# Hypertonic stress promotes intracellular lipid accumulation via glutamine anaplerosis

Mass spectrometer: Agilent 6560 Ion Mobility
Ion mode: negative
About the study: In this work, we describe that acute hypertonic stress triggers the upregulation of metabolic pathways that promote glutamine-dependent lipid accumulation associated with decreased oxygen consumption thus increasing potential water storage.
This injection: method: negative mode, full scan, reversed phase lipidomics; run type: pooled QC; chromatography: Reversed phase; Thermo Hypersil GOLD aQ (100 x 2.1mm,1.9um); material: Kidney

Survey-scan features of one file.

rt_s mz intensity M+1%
1093 1427.993 1.7e5 85
1093 1455.013 5.3e4 -
1099 1401.976 7.8e4 78
1132 1456.024 3.9e4 89
1141 1431.013 3.2e4 47
1148 1403.992 3.8e4 -
1151 1404.998 3.2e4 -
1186 1174.034 2.8e4 89
1189 341.005 2.6e4 -
1368 810.526 2.9e4 55
1370 844.605 4.2e4 47
1370 760.512 3.8e4 48
1371 788.543 2.3e5 50
1371 816.574 2.5e4 -
1373 158.975 5.7e4 17
1373 666.509 2.7e4 -
1379 596.525 4.0e4 35
1401 174.955 3.5e4 6
1401 130.966 3.5e4 -
1410 180.973 3.1e4 -
